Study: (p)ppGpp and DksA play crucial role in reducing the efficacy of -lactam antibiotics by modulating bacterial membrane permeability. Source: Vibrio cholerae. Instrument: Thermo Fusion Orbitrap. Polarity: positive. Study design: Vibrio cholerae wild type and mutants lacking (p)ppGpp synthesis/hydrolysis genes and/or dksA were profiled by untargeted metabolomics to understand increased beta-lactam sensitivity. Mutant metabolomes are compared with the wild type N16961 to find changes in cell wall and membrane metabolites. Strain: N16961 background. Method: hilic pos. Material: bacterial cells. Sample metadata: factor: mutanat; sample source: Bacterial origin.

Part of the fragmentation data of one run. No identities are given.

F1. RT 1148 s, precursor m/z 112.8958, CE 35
54.677, 78% / 55.123, 83% / 80.834, 82% / 107.001, 79% / 108.284, 82% / 112.896, 100%

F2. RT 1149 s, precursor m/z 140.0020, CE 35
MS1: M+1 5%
57.017, 22% / 62.023, 20% / 69.034, 100% / 132.946, 20%

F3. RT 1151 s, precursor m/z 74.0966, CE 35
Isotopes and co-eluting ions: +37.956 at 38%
54.189, 31% / 74.097, 100%

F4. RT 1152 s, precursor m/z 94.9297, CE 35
69.346, 81% / 76.361, 100%

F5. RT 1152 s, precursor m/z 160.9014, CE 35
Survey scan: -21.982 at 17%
56.971, 86% / 67.924, 71% / 99.035, 72% / 116.025, 66% / 160.902, 100%

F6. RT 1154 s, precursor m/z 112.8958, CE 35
85.936, 88% / 103.081, 100% / 106.910, 80%

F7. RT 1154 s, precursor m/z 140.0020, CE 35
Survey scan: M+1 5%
69.034, 100% / 83.067, 22% / 103.866, 18%

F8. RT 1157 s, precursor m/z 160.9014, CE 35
97.896, 83% / 102.095, 100% / 121.112, 90% / 155.955, 90%

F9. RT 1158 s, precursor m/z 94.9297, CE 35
51.430, 99% / 53.929, 87% / 77.971, 90% / 82.162, 100%

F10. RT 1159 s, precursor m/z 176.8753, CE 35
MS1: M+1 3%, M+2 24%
57.065, 23% / 61.996, 21% / 163.876, 23% / 172.979, 30% / 176.876, 100%

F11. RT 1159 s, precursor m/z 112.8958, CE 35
68.061, 92% / 108.952, 90% / 112.896, 100%

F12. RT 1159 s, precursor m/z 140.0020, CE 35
69.034, 100% / 71.895, 27% / 75.043, 21% / 82.053, 22% / 102.929, 22% / 135.166, 23%

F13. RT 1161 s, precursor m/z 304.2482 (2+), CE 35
69.070, 66% / 95.946, 4% / 111.117, 100% / 112.896, 12% / 135.547, 4% / 173.536, 10% / 180.485, 4% / 199.170, 27%

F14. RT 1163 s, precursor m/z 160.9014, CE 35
51.660, 100% / 54.366, 96% / 64.686, 95% / 76.350, 93% / 96.403, 92% / 100.718, 95% / 160.902, 94%

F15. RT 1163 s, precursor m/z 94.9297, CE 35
54.694, 100% / 63.052, 74% / 75.049, 84% / 81.692, 79%

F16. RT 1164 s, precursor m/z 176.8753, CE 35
59.937, 23% / 74.007, 20% / 119.114, 18% / 149.024, 25% / 176.876, 100%

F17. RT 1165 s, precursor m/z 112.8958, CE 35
74.986, 87% / 76.904, 86% / 112.896, 100%

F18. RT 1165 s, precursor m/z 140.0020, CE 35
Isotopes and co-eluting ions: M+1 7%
67.067, 20% / 68.071, 24% / 69.034, 100% / 73.030, 21% / 77.922, 20%

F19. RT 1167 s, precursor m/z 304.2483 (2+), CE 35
69.070, 70% / 90.013, 4% / 111.117, 100% / 112.896, 11% / 114.893, 5% / 120.588, 5% / 128.195, 5% / 199.170, 30% / 392.139, 5% / 522.493, 5%

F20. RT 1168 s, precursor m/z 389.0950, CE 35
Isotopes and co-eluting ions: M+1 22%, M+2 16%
71.051, 30% / 109.960, 28% / 176.876, 100% / 192.794, 30% / 274.060, 37% / 328.710, 31% / 335.310, 33% / 389.097, 47%

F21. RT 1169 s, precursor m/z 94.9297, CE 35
64.914, 100% / 73.093, 83% / 82.010, 72%

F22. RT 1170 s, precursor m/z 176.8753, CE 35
84.058, 22% / 90.030, 22% / 111.080, 43% / 123.124, 22% / 176.876, 100%

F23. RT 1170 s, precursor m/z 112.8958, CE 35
52.098, 100% / 75.733, 89% / 86.308, 99% / 88.904, 92% / 91.211, 83%

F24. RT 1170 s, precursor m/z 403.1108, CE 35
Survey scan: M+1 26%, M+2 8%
53.038, 40% / 110.016, 44% / 112.896, 78% / 182.050, 45% / 329.810, 42% / 403.112, 100%

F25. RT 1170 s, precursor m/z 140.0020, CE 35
68.037, 38% / 69.034, 100% / 103.992, 42%

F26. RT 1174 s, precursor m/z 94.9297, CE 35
52.593, 90% / 55.298, 97% / 62.221, 97% / 77.268, 100% / 78.981, 94% / 92.572, 82%

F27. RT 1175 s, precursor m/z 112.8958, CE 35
50.910, 59% / 52.983, 56% / 112.896, 100%

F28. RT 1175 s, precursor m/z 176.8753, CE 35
103.893, 22% / 128.106, 21% / 165.212, 23% / 176.876, 100%

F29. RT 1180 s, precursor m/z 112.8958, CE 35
52.941, 100% / 62.952, 87% / 112.896, 90%

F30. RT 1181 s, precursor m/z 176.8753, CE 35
50.977, 16% / 79.021, 16% / 137.065, 13% / 176.876, 100%

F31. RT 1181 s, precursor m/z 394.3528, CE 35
89.060, 51% / 112.896, 100% / 114.894, 22% / 149.977, 18% / 149.993, 22% / 150.001, 20% / 187.230, 17% / 195.123, 66% / 377.264, 70% / 394.349, 22%

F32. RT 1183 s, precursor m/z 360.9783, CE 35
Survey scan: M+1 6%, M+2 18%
59.990, 17% / 88.022, 48% / 94.930, 9% / 105.034, 15% / 112.896, 28% / 116.053, 100% / 118.049, 12% / 163.076, 13% / 231.972, 15% / 360.979, 58%

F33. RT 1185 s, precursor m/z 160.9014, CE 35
67.965, 55% / 76.096, 54% / 94.956, 51% / 160.902, 100%

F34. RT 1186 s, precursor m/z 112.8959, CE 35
52.956, 91% / 53.140, 83% / 62.578, 93% / 65.392, 78% / 75.572, 76% / 91.311, 83% / 91.650, 83% / 95.257, 82% / 105.533, 79% / 112.896, 100%

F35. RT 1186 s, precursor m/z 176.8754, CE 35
73.964, 15% / 111.423, 15% / 125.492, 15% / 134.367, 14% / 147.054, 13% / 161.600, 16% / 173.536, 23% / 176.876, 100%

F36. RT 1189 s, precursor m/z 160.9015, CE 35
71.928, 70% / 82.029, 63% / 88.060, 79% / 89.079, 66% / 105.982, 65% / 111.123, 69% / 148.183, 72% / 160.902, 100%

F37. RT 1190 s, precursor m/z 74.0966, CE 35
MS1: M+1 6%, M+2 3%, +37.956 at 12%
64.832, 15% / 74.097, 100%

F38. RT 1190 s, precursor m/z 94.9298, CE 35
52.546, 96% / 54.504, 96% / 54.881, 100% / 57.734, 87% / 60.561, 87% / 64.871, 90% / 92.734, 88%

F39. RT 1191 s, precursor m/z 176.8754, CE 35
57.299, 16% / 66.162, 17% / 71.835, 16% / 84.853, 16% / 90.559, 15% / 102.125, 18% / 130.774, 15% / 169.203, 17% / 173.535, 60% / 176.876, 100%

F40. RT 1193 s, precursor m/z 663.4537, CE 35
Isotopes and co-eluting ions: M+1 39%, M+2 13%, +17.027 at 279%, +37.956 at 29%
57.070, 17% / 176.876, 11% / 327.079, 48% / 383.142, 55% / 439.205, 69% / 487.803, 5% / 495.268, 100% / 551.330, 53% / 607.395, 67% / 663.456, 21%

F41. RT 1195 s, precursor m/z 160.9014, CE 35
58.060, 56% / 82.100, 59% / 101.870, 55% / 160.902, 100%

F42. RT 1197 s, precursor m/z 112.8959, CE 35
54.936, 80% / 59.390, 79% / 74.358, 84% / 96.771, 76% / 112.896, 100%

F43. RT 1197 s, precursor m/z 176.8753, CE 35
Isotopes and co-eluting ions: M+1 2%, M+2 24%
51.055, 16% / 65.869, 15% / 82.225, 16% / 90.759, 17% / 114.691, 16% / 148.800, 16% / 173.547, 53% / 176.876, 100%

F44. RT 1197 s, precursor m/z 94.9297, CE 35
53.861, 92% / 71.399, 87% / 72.045, 87% / 76.149, 94% / 82.116, 79% / 84.288, 100% / 85.456, 82%

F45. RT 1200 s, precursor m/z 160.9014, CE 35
52.346, 62% / 52.714, 60% / 62.181, 82% / 63.698, 76% / 69.630, 71% / 135.922, 80% / 137.509, 67% / 160.902, 100%

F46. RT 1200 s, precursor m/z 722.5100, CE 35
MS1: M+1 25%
59.061, 100% / 176.876, 22% / 248.959, 6% / 265.886, 6% / 274.147, 6% / 617.188, 8%

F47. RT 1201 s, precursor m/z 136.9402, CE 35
53.038, 42% / 57.058, 60% / 59.937, 56% / 68.963, 49% / 71.036, 49% / 81.070, 100% / 81.081, 55% / 113.003, 51% / 119.036, 62%

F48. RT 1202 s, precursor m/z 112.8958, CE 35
62.630, 74% / 63.363, 80% / 78.231, 74% / 86.206, 74% / 88.807, 83% / 112.896, 100%

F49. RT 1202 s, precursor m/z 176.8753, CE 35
55.446, 14% / 55.573, 15% / 58.102, 15% / 62.169, 16% / 62.317, 17% / 62.614, 15% / 83.343, 17% / 87.319, 16% / 133.284, 15% / 176.876, 100%

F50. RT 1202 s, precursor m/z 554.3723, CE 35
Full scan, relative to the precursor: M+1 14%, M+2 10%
60.905, 67% / 66.896, 64% / 77.996, 67% / 176.876, 100% / 206.884, 63% / 249.913, 61% / 252.005, 67% / 275.831, 79% / 307.756, 66% / 411.188, 71%

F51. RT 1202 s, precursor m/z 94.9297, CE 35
56.692, 100% / 64.851, 90% / 68.857, 82% / 78.862, 79% / 79.848, 83% / 88.119, 75%

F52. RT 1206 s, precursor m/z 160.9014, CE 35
60.340, 99% / 78.686, 65% / 80.159, 100% / 88.194, 88% / 97.129, 88% / 112.939, 73% / 113.656, 93%

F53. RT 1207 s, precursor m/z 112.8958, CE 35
56.050, 81% / 57.689, 72% / 59.516, 80% / 61.477, 72% / 64.832, 72% / 69.802, 71% / 74.795, 78% / 89.069, 74% / 95.818, 100% / 101.327, 78%

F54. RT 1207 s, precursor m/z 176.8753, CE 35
57.409, 18% / 58.193, 16% / 62.390, 17% / 100.985, 17% / 103.463, 16% / 144.281, 18% / 154.698, 15% / 167.955, 19% / 176.876, 100%

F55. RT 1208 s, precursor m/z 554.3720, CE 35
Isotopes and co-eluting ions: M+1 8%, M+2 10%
112.896, 39% / 158.954, 38% / 176.876, 100% / 471.575, 32% / 539.786, 35%

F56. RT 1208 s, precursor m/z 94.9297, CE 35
58.149, 99% / 60.099, 94% / 70.240, 99% / 71.259, 85% / 87.426, 84% / 94.930, 100%

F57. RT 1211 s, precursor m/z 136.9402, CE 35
59.158, 75% / 66.358, 81% / 71.554, 84% / 81.349, 86% / 86.664, 88% / 106.311, 87% / 131.785, 100%

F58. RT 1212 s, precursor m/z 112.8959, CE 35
70.964, 34% / 73.412, 39% / 73.764, 41% / 84.145, 42% / 90.702, 37% / 112.896, 100%

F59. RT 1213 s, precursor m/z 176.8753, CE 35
66.839, 21% / 111.771, 17% / 119.372, 17% / 121.598, 18% / 133.485, 17% / 137.401, 22% / 145.908, 17% / 158.363, 19% / 167.085, 18% / 176.876, 100%

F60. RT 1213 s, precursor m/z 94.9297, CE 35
50.493, 87% / 65.437, 97% / 66.394, 97% / 70.583, 100% / 92.645, 96%

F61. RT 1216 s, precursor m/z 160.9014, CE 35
57.062, 57% / 58.037, 57% / 119.097, 55% / 160.902, 100%

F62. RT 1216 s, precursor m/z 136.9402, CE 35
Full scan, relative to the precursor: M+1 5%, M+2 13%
58.402, 80% / 59.760, 91% / 61.375, 93% / 62.154, 82% / 81.070, 100% / 92.382, 81% / 120.351, 94%

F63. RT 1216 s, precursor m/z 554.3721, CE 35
71.075, 41% / 78.879, 42% / 111.891, 38% / 112.896, 79% / 148.840, 40% / 176.876, 100% / 237.126, 48% / 379.443, 41% / 404.946, 41%

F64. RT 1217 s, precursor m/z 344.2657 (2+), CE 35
84.081, 39% / 94.930, 25% / 100.076, 43% / 112.896, 47% / 174.161, 21% / 226.821, 26% / 228.172, 21% / 344.266, 100% / 617.203, 18% / 661.655, 19%

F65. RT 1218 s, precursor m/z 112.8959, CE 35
56.050, 44% / 70.332, 48% / 70.643, 43% / 112.896, 100%

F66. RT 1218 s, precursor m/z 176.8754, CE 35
75.873, 17% / 153.019, 16% / 176.876, 100%

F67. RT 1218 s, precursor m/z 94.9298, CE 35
53.998, 100% / 72.897, 75% / 83.897, 60%

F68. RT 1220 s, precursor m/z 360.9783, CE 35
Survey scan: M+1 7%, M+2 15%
55.896, 10% / 88.022, 66% / 94.930, 22% / 98.087, 10% / 112.896, 66% / 116.053, 100% / 231.972, 14% / 243.867, 11% / 275.769, 11% / 360.979, 62%

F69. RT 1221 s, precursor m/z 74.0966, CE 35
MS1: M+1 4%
56.696, 11% / 74.097, 100%

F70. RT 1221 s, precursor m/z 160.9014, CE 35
56.896, 87% / 80.902, 75% / 126.026, 76% / 160.902, 100%

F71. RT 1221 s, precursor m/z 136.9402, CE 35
81.070, 100% / 81.917, 48% / 95.086, 52% / 109.963, 46%

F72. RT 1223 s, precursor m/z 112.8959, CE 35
54.608, 55% / 78.296, 57% / 81.581, 52% / 82.681, 57% / 91.326, 70% / 96.818, 55% / 112.896, 100%

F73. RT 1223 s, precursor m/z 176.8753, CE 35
64.886, 20% / 127.888, 18% / 145.888, 18% / 176.876, 100%

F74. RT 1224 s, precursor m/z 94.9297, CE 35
51.412, 61% / 53.987, 65% / 53.998, 100% / 57.564, 63% / 61.852, 71% / 69.180, 65% / 75.688, 61% / 76.299, 62% / 81.711, 64% / 87.632, 65%

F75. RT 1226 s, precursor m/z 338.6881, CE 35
62.086, 12% / 62.088, 12% / 97.010, 13% / 109.009, 14% / 112.896, 100% / 114.893, 66% / 176.876, 65% / 200.200, 14% / 214.173, 14% / 252.885, 16%

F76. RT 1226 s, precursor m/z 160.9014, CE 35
50.023, 58% / 81.888, 54% / 87.057, 53% / 136.859, 56% / 160.901, 100%

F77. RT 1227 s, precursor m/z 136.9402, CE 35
67.067, 80% / 68.087, 94% / 71.019, 81% / 74.923, 81% / 81.070, 100%

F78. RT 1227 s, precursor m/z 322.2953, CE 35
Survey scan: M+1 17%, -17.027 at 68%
62.047, 19% / 65.891, 17% / 70.997, 18% / 89.060, 90% / 94.930, 20% / 112.896, 63% / 114.893, 100% / 116.153, 19% / 160.902, 20% / 165.113, 21%

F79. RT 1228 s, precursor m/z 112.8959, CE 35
50.716, 40% / 53.231, 45% / 58.090, 40% / 65.316, 47% / 67.512, 36% / 71.824, 43% / 78.175, 41% / 83.623, 39% / 90.227, 44% / 112.896, 100%

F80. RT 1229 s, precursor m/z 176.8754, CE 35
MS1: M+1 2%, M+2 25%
55.931, 18% / 62.969, 21% / 108.121, 18% / 144.128, 22% / 176.876, 100%

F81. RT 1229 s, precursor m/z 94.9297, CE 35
50.497, 53% / 50.536, 56% / 51.235, 65% / 53.862, 57% / 53.998, 100% / 59.445, 61% / 62.825, 62% / 79.469, 58% / 85.494, 65%

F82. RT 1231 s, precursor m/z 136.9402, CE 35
50.825, 92% / 54.367, 80% / 75.620, 91% / 96.731, 90% / 100.871, 86% / 119.994, 100%

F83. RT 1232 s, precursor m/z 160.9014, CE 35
57.031, 100% / 64.983, 85% / 119.972, 98% / 160.902, 95%

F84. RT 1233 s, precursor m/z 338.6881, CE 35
62.083, 11% / 112.896, 100% / 114.894, 94% / 149.982, 17% / 149.996, 19% / 176.876, 35% / 245.155, 12% / 284.740, 11%

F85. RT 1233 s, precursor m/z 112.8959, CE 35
73.858, 24% / 103.141, 26% / 108.689, 27% / 112.896, 100%

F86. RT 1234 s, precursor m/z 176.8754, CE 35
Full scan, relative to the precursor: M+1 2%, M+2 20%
63.108, 17% / 63.280, 18% / 97.622, 19% / 104.137, 18% / 105.574, 19% / 117.793, 19% / 176.876, 100%

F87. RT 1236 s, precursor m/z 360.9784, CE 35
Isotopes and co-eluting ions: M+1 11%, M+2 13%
59.990, 11% / 64.010, 10% / 88.022, 56% / 94.930, 35% / 112.896, 75% / 116.053, 100% / 167.176, 11% / 197.226, 9% / 231.973, 11% / 360.979, 48%

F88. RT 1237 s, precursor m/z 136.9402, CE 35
52.035, 95% / 58.376, 97% / 64.213, 100% / 70.368, 95% / 86.521, 88% / 94.385, 93% / 96.325, 91% / 104.370, 88% / 127.696, 88% / 131.122, 95%

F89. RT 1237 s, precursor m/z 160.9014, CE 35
50.417, 85% / 56.588, 81% / 60.512, 94% / 69.245, 100% / 85.522, 89% / 96.584, 81% / 104.753, 89% / 117.373, 97% / 136.835, 93% / 148.922, 87%

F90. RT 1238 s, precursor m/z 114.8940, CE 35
55.055, 58% / 67.055, 31% / 69.070, 100% / 72.081, 27% / 79.055, 99% / 96.081, 70% / 114.893, 38%

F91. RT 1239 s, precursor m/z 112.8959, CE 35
61.037, 43% / 69.026, 40% / 100.965, 44% / 112.896, 100%

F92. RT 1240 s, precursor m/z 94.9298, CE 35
50.479, 100% / 52.237, 90% / 57.997, 89% / 61.655, 94% / 81.940, 92% / 83.605, 99%

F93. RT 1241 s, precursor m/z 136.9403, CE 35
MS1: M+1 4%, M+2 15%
53.076, 57% / 81.070, 100% / 82.094, 80% / 84.905, 57% / 120.091, 63% / 128.044, 67%

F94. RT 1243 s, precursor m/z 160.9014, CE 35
54.390, 81% / 71.019, 100% / 77.023, 85% / 125.780, 94%

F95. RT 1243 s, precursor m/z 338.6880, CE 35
70.887, 9% / 112.896, 100% / 114.894, 83% / 130.000, 11% / 148.086, 11% / 168.981, 10% / 176.876, 24%

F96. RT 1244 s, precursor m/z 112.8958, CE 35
54.052, 35% / 55.976, 34% / 64.069, 37% / 112.896, 100%

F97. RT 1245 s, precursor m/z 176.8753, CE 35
74.400, 20% / 86.296, 21% / 91.940, 21% / 92.825, 18% / 148.726, 24% / 173.547, 80% / 176.876, 100%

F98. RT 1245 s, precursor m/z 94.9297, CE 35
53.998, 100% / 59.491, 53% / 60.552, 51% / 78.331, 55%

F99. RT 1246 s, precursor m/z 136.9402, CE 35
81.070, 100% / 89.066, 71% / 98.119, 65% / 107.888, 68% / 132.918, 70%

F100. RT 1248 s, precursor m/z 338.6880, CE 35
63.035, 9% / 91.937, 10% / 112.896, 100% / 114.894, 69% / 176.876, 31% / 177.085, 10% / 207.939, 11% / 239.078, 10% / 303.080, 10% / 305.916, 10%

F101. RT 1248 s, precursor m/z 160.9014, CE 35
55.024, 100% / 60.958, 79% / 80.042, 79% / 87.108, 87% / 110.091, 84%

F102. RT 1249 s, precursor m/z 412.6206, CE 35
75.076, 13% / 90.878, 12% / 108.916, 11% / 112.896, 100% / 114.893, 53% / 176.876, 46% / 179.079, 10% / 261.330, 12% / 264.757, 13% / 292.973, 10%

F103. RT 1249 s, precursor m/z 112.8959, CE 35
50.584, 41% / 51.413, 40% / 52.330, 46% / 67.542, 46% / 67.661, 38% / 75.356, 37% / 80.838, 46% / 85.894, 40% / 94.659, 39% / 112.896, 100%

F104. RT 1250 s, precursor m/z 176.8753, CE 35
61.924, 24% / 102.945, 25% / 149.178, 29% / 176.876, 100%

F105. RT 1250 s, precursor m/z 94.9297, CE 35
53.998, 100% / 56.990, 71% / 62.041, 70%

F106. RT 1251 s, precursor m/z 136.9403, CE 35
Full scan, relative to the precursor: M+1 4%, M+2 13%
57.027, 66% / 62.950, 66% / 81.070, 100% / 85.101, 92%

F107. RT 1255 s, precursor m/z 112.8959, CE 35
56.141, 37% / 63.822, 40% / 70.802, 40% / 74.165, 41% / 91.711, 37% / 96.412, 36% / 101.573, 40% / 112.896, 100%

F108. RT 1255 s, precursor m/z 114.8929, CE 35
55.018, 25% / 55.054, 58% / 59.001, 26% / 67.030, 31% / 69.070, 95% / 79.054, 100% / 96.081, 44%

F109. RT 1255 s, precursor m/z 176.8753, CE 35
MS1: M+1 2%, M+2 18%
66.258, 22% / 68.624, 24% / 87.223, 24% / 94.110, 24% / 100.219, 25% / 118.187, 23% / 128.354, 22% / 176.876, 100%

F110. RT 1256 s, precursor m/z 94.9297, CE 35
53.998, 100% / 77.935, 45%

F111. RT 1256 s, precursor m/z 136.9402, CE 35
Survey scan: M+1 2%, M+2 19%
51.949, 100% / 53.937, 80% / 58.978, 93%

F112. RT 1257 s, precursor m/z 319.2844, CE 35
50.070, 14% / 57.070, 15% / 94.930, 38% / 112.896, 100% / 115.044, 13% / 160.167, 14%

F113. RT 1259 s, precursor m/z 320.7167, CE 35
94.930, 8% / 103.117, 10% / 107.115, 8% / 111.123, 7% / 112.896, 100% / 114.894, 36% / 194.203, 7% / 242.212, 8% / 255.810, 7% / 308.247, 7%

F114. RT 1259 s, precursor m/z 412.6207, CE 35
58.904, 10% / 66.959, 11% / 77.096, 11% / 112.896, 100% / 114.894, 64% / 176.876, 29% / 222.189, 11% / 262.760, 17%

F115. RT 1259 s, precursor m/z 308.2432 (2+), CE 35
57.034, 100% / 59.050, 39% / 114.894, 31% / 149.966, 28% / 149.992, 29% / 157.123, 31% / 163.478, 27% / 173.536, 58% / 176.876, 67% / 291.219, 31%

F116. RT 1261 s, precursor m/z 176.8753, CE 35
62.958, 26% / 125.127, 30% / 126.029, 31% / 137.122, 30% / 176.876, 100%

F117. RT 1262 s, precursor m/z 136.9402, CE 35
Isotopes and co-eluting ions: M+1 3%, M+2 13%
61.670, 98% / 71.674, 77% / 73.268, 97% / 97.250, 100% / 98.576, 91%

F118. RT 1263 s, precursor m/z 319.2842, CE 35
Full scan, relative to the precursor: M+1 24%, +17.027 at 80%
55.078, 12% / 57.942, 11% / 59.049, 15% / 69.910, 11% / 94.930, 26% / 112.896, 100% / 131.046, 13% / 227.271, 13%
